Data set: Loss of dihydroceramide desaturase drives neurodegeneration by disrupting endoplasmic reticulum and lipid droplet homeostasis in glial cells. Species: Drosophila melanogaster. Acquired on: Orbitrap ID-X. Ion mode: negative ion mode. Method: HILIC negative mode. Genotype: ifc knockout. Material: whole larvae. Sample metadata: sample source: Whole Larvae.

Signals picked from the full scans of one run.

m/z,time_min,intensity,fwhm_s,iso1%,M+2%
114.020,1.29,2.7e4,5,-,-
819.561,1.29,2.6e4,8,-,-
123.045,1.29,2.0e4,5,-,-
155.010,1.29,1.7e4,4,-,-
115.004,1.29,1.6e4,5,-,-
97.041,1.30,6.2e4,4,6,-
116.035,1.30,2.9e4,9,-,-
147.030,1.30,2.5e4,9,-,-
175.061,1.30,2.3e4,7,-,-
141.031,1.30,1.3e4,7,-,-
121.029,1.31,7.6e4,1,-,-
354.228,1.31,2.0e4,4,-,-
204.030,1.31,1.2e4,6,-,-
166.054,1.32,1.0e5,8,-,-
112.052,1.32,4.8e4,3,-,-
230.059,1.32,3.1e4,9,12,39
179.056,1.32,2.8e4,7,-,-
121.030,1.33,7.6e4,4,-,-
74.025,1.33,3.0e4,7,-,-
87.045,1.35,2.2e4,3,-,-
144.045,1.36,8.1e4,4,-,-
844.572,1.36,1.4e4,7,74,-
790.526,1.37,6.3e4,11,50,-
818.558,1.37,5.3e4,16,59,-
112.052,1.37,5.2e4,4,-,-
816.543,1.37,2.7e4,5,44,-
135.945,1.38,4.3e4,8,-,-
764.511,1.38,2.7e4,11,50,21
194.077,1.38,1.6e4,4,-,-
792.542,1.39,3.7e4,14,51,12
131.035,1.41,4.2e4,15,-,-
151.040,1.43,1.2e5,2,-,-
83.025,1.43,5.8e4,3,-,-
112.052,1.44,5.3e4,2,-,-
790.527,1.44,4.6e4,8,52,-
98.025,1.44,3.7e4,24,5,-
194.077,1.44,1.7e4,10,-,-
765.514,1.44,1.2e4,6,-,-
76.012,1.44,1.8e4,15,-,-
144.045,1.45,8.5e4,5,-,-
793.544,1.45,1.2e4,6,-,-
112.052,1.46,5.6e4,8,-,-
116.929,1.46,4.9e4,3,-,-
135.945,1.47,7.3e4,6,-,-
90.028,1.47,4.9e4,2,-,-
141.021,1.47,1.7e4,7,-,-
108.996,1.49,1.4e5,17,2,4
90.010,1.49,2.6e4,11,-,-
128.035,1.50,1.4e5,7,-,-
88.040,1.50,7.9e4,14,-,-
143.108,1.50,7.3e4,4,9,-
95.980,1.50,5.1e4,15,-,-
115.076,1.51,3.8e4,9,8,-
96.977,1.51,3.4e4,18,-,-
129.092,1.51,2.4e4,11,-,-
91.022,1.52,1.1e5,9,-,-
76.970,1.53,1.1e5,11,-,-
82.030,1.53,1.3e4,11,-,-
257.078,1.54,2.6e4,15,-,-
159.031,1.55,1.8e4,6,-,-
130.041,1.55,1.5e4,4,-,-
188.035,1.56,1.6e5,4,-,-
110.940,1.56,4.3e4,3,-,-
141.021,1.56,2.7e4,5,-,-
126.905,1.56,2.6e4,9,-,-
119.025,1.57,3.9e4,10,10,-
157.052,1.57,2.7e4,3,-,-
128.035,1.58,1.6e5,4,-,-
91.022,1.58,7.2e4,7,-,-
165.019,1.58,6.1e4,11,10,-
159.031,1.58,2.0e4,5,-,-
792.542,1.58,1.6e4,5,48,-
791.530,1.58,1.5e4,4,-,-
133.051,1.59,2.4e4,16,-,-
189.039,1.59,1.6e4,7,-,-
88.040,1.60,6.8e4,2,-,-
714.511,1.60,1.3e4,8,55,-
137.941,1.60,1.4e5,5,-,-
258.921,1.60,1.5e4,9,-,-
198.954,1.60,1.2e4,9,-,-
166.054,1.62,1.6e5,7,-,-
137.941,1.62,1.5e5,2,-,-
99.926,1.62,5.2e4,2,-,-
112.986,1.62,4.6e4,5,-,-
194.087,1.62,2.7e4,7,-,-
116.934,1.62,2.3e4,6,-,-
194.906,1.62,1.9e4,12,-,-
132.020,1.62,1.8e4,12,-,-
141.021,1.63,3.1e4,4,8,-
96.977,1.63,2.3e4,2,-,-
96.960,1.63,2.3e4,8,-,-
790.528,1.63,2.2e4,4,-,-
136.943,1.64,1.1e5,4,-,-
110.940,1.64,7.4e4,7,-,-
99.020,1.64,4.8e4,4,-,-
96.970,1.64,3.8e4,10,-,-
96.009,1.64,2.4e4,13,-,-
122.025,1.64,1.6e5,7,7,-
171.066,1.64,4.3e4,9,-,-
100.023,1.64,4.2e4,9,-,-
208.098,1.64,3.6e4,9,-,-
74.025,1.64,3.0e4,11,-,-
154.947,1.64,2.7e4,13,-,-
118.927,1.64,1.6e4,11,-,-
88.040,1.65,6.7e4,2,-,-
201.125,1.65,3.6e4,8,-,-
222.044,1.65,3.2e4,9,-,-
172.958,1.65,2.7e4,13,-,-
127.076,1.65,1.6e4,9,-,-
123.045,1.66,3.3e4,7,-,-
129.019,1.67,4.6e4,3,-,-
157.052,1.68,6.8e4,6,-,-
342.228,1.68,1.3e4,5,-,-
112.052,1.68,7.0e4,15,-,-
144.012,1.68,4.8e4,10,-,-
90.010,1.68,4.7e4,12,-,-
96.977,1.68,2.9e4,8,-,-
216.064,1.68,2.7e4,11,-,-
297.153,1.68,1.2e4,10,-,-
141.021,1.69,3.9e4,4,-,-
123.045,1.69,3.8e4,2,-,-
98.967,1.69,1.4e4,9,-,-
117.929,1.70,7.0e4,10,-,-
109.942,1.70,4.8e4,10,-,-
92.025,1.70,3.8e4,15,-,-
147.030,1.70,2.7e4,13,-,-
314.197,1.70,1.6e4,10,-,-
128.035,1.71,1.9e5,2,-,-
277.123,1.71,1.0e5,6,10,7
112.986,1.71,5.3e4,7,-,-
96.960,1.71,2.6e4,5,-,-
311.169,1.71,2.4e4,12,-,-
111.937,1.71,2.3e4,11,-,-
144.057,1.71,1.5e4,9,-,-
118.041,1.71,1.4e4,8,-,-
136.943,1.71,1.2e5,6,4,7
157.052,1.71,7.3e4,4,10,-
99.926,1.71,7.1e4,6,-,-
110.940,1.71,6.4e4,5,-,-
119.025,1.71,6.4e4,11,-,-
141.021,1.71,4.1e4,4,-,-
111.020,1.71,3.6e4,8,-,-
114.934,1.71,3.4e4,11,-,-
325.184,1.71,3.3e4,11,-,-
237.125,1.71,3.2e4,11,-,-
139.938,1.71,2.4e4,13,-,-
130.041,1.71,2.2e4,7,-,-
134.061,1.71,1.3e4,4,-,-
76.970,1.72,1.3e5,4,-,-
202.079,1.72,8.9e4,12,-,-
123.045,1.72,6.5e4,3,-,-
106.041,1.72,2.9e4,13,-,-
480.311,1.72,2.2e4,4,-,-
85.004,1.72,2.0e4,12,-,-
225.161,1.72,1.9e4,3,-,-
103.004,1.72,1.7e4,11,-,-
120.057,1.72,1.7e4,13,-,-
112.004,1.72,1.5e4,13,-,-
148.052,1.72,1.4e4,9,-,-
476.279,1.73,9.0e4,3,-,-
153.023,1.73,5.4e4,12,-,-
99.020,1.73,4.6e4,5,-,-
107.025,1.73,3.8e4,14,-,-
270.110,1.73,3.5e4,5,-,-
133.041,1.73,1.8e4,14,-,-
76.970,1.74,9.1e4,2,-,-
186.114,1.74,7.9e4,3,-,-
73.029,1.74,6.0e4,5,-,-
121.041,1.74,4.4e4,18,-,-
253.218,1.74,4.3e4,4,-,-
116.025,1.74,3.9e4,3,-,-
582.344,1.74,2.5e4,4,-,-
232.119,1.74,2.3e4,5,-,-
114.936,1.75,8.8e4,10,-,-
673.386,1.75,4.7e4,2,-,-
150.056,1.75,2.0e4,3,-,-
162.031,1.75,1.6e4,12,-,-
189.004,1.75,1.5e5,2,-,-
202.079,1.75,1.4e5,2,-,-
195.080,1.75,1.4e5,2,-,-
173.489,1.75,1.2e5,2,-,-
422.230,1.75,1.1e5,2,34,-
161.009,1.75,1.1e5,2,-,-
135.045,1.75,7.5e4,3,-,-
645.354,1.75,7.5e4,2,-,-
225.088,1.75,7.2e4,3,-,-
116.934,1.75,5.5e4,5,-,-
99.009,1.75,4.7e4,2,-,-
257.078,1.75,4.3e4,3,-,-
153.031,1.75,4.2e4,2,-,-
226.055,1.75,4.0e4,2,-,-
123.902,1.75,3.8e4,5,-,-
176.072,1.75,3.7e4,2,-,-
176.039,1.75,3.6e4,1,-,-
193.075,1.75,3.1e4,2,-,-
145.051,1.75,3.1e4,3,-,-
251.104,1.75,3.0e4,3,-,-
110.025,1.75,2.8e4,8,-,-
101.024,1.75,2.8e4,4,-,-
143.035,1.75,2.7e4,14,-,-
477.283,1.75,2.4e4,4,-,-
201.088,1.75,2.4e4,5,-,-
373.114,1.75,2.3e4,5,-,-
554.309,1.75,2.3e4,3,-,-
113.024,1.75,2.3e4,3,-,-
137.036,1.75,2.1e4,12,-,-
425.111,1.75,1.9e4,5,-,-
245.097,1.75,1.9e4,3,-,-
152.072,1.75,1.8e4,2,-,-
378.177,1.75,1.7e4,2,-,-
279.135,1.75,1.5e4,3,-,-
424.248,1.76,1.7e5,3,17,-
71.014,1.76,1.6e5,2,-,-
107.050,1.76,1.5e5,2,-,-
130.051,1.76,8.8e4,6,-,-
508.184,1.76,7.8e4,2,-,-
221.030,1.76,6.8e4,2,-,-
513.082,1.76,6.0e4,3,-,-
138.031,1.76,5.5e4,3,-,-
165.032,1.76,4.3e4,2,-,-
102.020,1.76,4.2e4,2,-,-
144.030,1.76,4.2e4,2,-,-
854.712,1.76,3.3e4,2,-,-
321.147,1.76,3.2e4,4,-,-
205.035,1.76,3.1e4,2,-,-
111.009,1.76,3.1e4,2,-,-
122.037,1.76,2.9e4,3,-,-
292.131,1.76,2.9e4,2,-,-
556.327,1.76,2.6e4,3,-,-
149.045,1.76,2.6e4,4,-,-
172.063,1.76,2.3e4,4,-,-
221.006,1.76,2.3e4,2,-,-
313.093,1.76,1.9e4,3,-,-
188.093,1.76,1.9e4,3,-,-
337.093,1.76,1.6e4,3,-,-
221.093,1.77,1.7e5,3,17,-
292.100,1.77,8.1e4,2,-,-
258.146,1.77,4.4e4,4,-,-
167.035,1.77,3.8e4,4,-,-
400.220,1.77,3.6e4,2,-,-
102.056,1.77,3.0e4,4,-,-
359.193,1.77,2.5e4,3,-,-
222.077,1.77,2.4e4,3,-,-
83.014,1.77,2.2e4,3,-,-
153.056,1.77,1.5e5,3,-,-
403.125,1.77,1.0e5,2,18,-
131.071,1.77,3.3e4,3,-,-
341.182,1.77,1.2e4,3,-,-
173.488,1.78,6.2e4,4,-,-
256.037,1.78,5.3e4,2,-,-
292.024,1.78,2.4e4,3,-,-
651.159,1.78,2.3e4,3,-,-
345.178,1.78,1.2e4,4,-,-
208.062,1.79,1.8e5,4,10,-
244.131,1.79,8.3e4,4,-,-
316.121,1.79,6.5e4,3,-,-
437.214,1.79,5.4e4,3,-,-
146.082,1.79,4.1e4,4,-,-
329.066,1.79,2.6e4,4,-,-
91.031,1.79,2.6e4,4,-,-
300.136,1.79,2.1e4,3,-,-
215.129,1.79,2.0e4,2,-,-
281.114,1.79,1.8e4,3,-,-
315.124,1.79,1.6e4,2,-,-
325.074,1.79,1.6e4,2,-,-
274.121,1.79,1.6e4,2,-,-
221.012,1.80,8.1e4,4,-,-
160.061,1.80,5.5e4,4,-,-
254.982,1.80,3.8e4,3,-,-
268.094,1.80,3.3e4,6,-,-
163.040,1.80,2.7e4,3,-,-
204.088,1.80,2.0e4,2,-,-
115.021,1.80,2.0e4,3,-,-
154.051,1.80,2.0e4,4,-,-
119.050,1.80,1.8e4,3,-,-
103.040,1.80,1.5e5,6,-,-
339.158,1.80,2.0e4,3,-,-
203.104,1.80,1.6e4,4,-,-
169.075,1.80,1.4e4,2,-,-
159.030,1.80,1.2e4,3,-,-
119.035,1.81,5.5e4,5,-,-
250.039,1.81,5.0e4,5,-,-
217.053,1.81,1.7e4,2,-,-
291.099,1.81,1.4e4,3,-,-
343.129,1.81,1.3e4,2,-,-
234.063,1.81,1.2e4,4,-,-
76.970,1.82,1.0e5,3,-,-
113.036,1.82,6.8e4,6,-,-
166.054,1.82,5.1e4,3,-,-
122.037,1.82,1.3e4,4,-,-
87.045,1.82,1.2e4,55,-,-
243.081,1.83,1.1e5,3,11,-
148.040,1.83,6.5e4,4,-,-
134.047,1.83,4.3e4,14,-,-
97.041,1.83,3.2e4,2,-,-
191.020,1.83,1.7e5,3,5,-
129.019,1.83,9.8e4,6,-,-
112.052,1.83,7.3e4,4,-,-
116.035,1.83,7.1e4,2,-,-
155.002,1.83,5.5e4,19,-,-
176.040,1.83,2.8e4,4,27,-
353.087,1.83,2.8e4,4,-,-
277.119,1.83,2.6e4,5,23,-
161.045,1.83,2.6e4,3,-,-
357.089,1.83,2.6e4,6,-,-
165.019,1.83,2.4e4,4,-,-
130.931,1.83,2.4e4,24,-,-
141.021,1.83,2.2e4,13,-,-
131.035,1.83,2.1e4,6,-,-
329.088,1.83,1.8e4,5,-,-
112.040,1.83,1.7e4,5,-,-
217.083,1.83,1.7e4,5,-,-
352.226,1.83,1.6e4,4,-,-
309.055,1.83,1.5e4,3,-,-
249.062,1.83,1.2e4,11,-,-
201.113,1.84,4.5e4,4,12,-
74.025,1.84,3.5e4,8,-,-
116.025,1.84,2.0e4,4,-,-
171.066,1.84,1.9e4,6,-,-
213.186,1.84,1.4e4,42,-,-
173.093,1.84,1.2e4,7,-,-
294.993,1.84,1.2e4,3,-,-
135.945,1.85,1.6e5,2,-,-
97.041,1.85,3.8e4,14,-,-
100.053,1.85,1.3e4,4,-,-
230.115,1.85,1.3e4,7,-,-
88.040,1.86,8.8e4,6,-,-
124.991,1.86,4.6e4,10,-,-
114.020,1.86,4.1e4,6,-,-
131.010,1.86,1.2e4,4,-,-
111.020,1.87,9.1e4,6,-,-
116.025,1.87,1.8e4,3,-,-
88.004,1.88,1.5e4,43,-,-
129.092,1.89,2.8e4,19,9,-
173.489,1.89,1.3e4,6,-,-
129.039,1.90,1.6e5,21,12,-
76.970,1.90,1.3e5,12,-,-
115.076,1.90,4.0e4,10,-,-
324.194,1.90,3.2e4,7,14,-
78.959,1.90,2.7e4,3,-,-
90.010,1.90,2.4e4,8,-,-
136.943,1.91,5.4e4,45,-,-
114.056,1.91,3.3e4,38,-,-
147.066,1.91,2.5e4,12,-,-
144.030,1.91,1.8e4,14,-,-
103.040,1.91,8.8e4,14,-,-
95.980,1.91,5.6e4,12,-,-
150.017,1.91,1.3e4,22,-,-
93.035,1.92,8.2e4,4,-,-
100.004,1.93,7.3e4,6,-,-
88.041,1.94,7.0e4,2,-,-
150.056,1.94,3.9e4,17,-,-
128.033,1.94,1.7e4,4,-,-
173.488,1.94,1.2e4,8,-,-
90.028,1.96,7.9e4,3,-,-
747.674,1.96,1.8e4,7,167,-
160.040,1.96,1.5e5,11,8,-
88.040,1.96,8.0e4,3,-,-
78.959,1.96,5.4e4,4,-,-
91.030,1.96,5.3e4,5,-,-
199.098,1.96,2.3e4,15,-,-
75.009,1.96,1.4e4,24,-,-
166.054,1.97,7.3e4,12,-,-
179.056,1.98,4.0e4,5,-,-
353.087,2.00,1.7e4,19,-,-
231.006,2.00,1.8e5,12,7,-
151.040,2.00,1.6e5,14,-,-
96.970,2.00,4.3e4,6,-,-
146.046,2.00,4.2e4,45,-,-
157.052,2.00,1.8e4,5,-,-
78.959,2.01,5.6e4,4,-,-
99.020,2.02,6.3e4,2,-,-
112.023,2.02,1.3e4,7,-,-
99.045,2.02,1.2e4,15,-,-
178.087,2.03,3.3e4,7,16,-
141.021,2.04,2.0e4,7,-,-
192.067,2.05,1.5e5,7,9,-
194.906,2.05,6.0e4,33,-,-
210.077,2.05,5.0e4,7,9,-
96.970,2.05,4.3e4,4,-,-
88.040,2.05,8.3e4,6,-,-
227.961,2.05,1.7e4,21,-,-
90.028,2.06,5.3e4,2,-,-
143.108,2.07,8.1e4,17,-,-
78.919,2.07,3.5e4,4,-,-
152.043,2.07,1.2e4,14,-,-
93.010,2.08,1.8e5,3,-,-
78.959,2.08,4.8e4,5,-,-
111.020,2.10,1.9e5,3,-,-
90.028,2.10,4.5e4,2,-,-
173.488,2.10,1.2e4,8,-,-
116.929,2.10,1.7e5,22,-,-
115.076,2.10,4.3e4,15,-,-
95.980,2.11,5.7e4,12,-,-
128.033,2.11,1.3e4,10,-,-
112.052,2.12,6.9e4,4,-,-
225.060,2.12,4.3e4,27,-,-
179.056,2.13,1.1e5,12,6,-
94.982,2.13,2.5e4,2,-,-
137.940,2.14,8.4e4,20,-,-
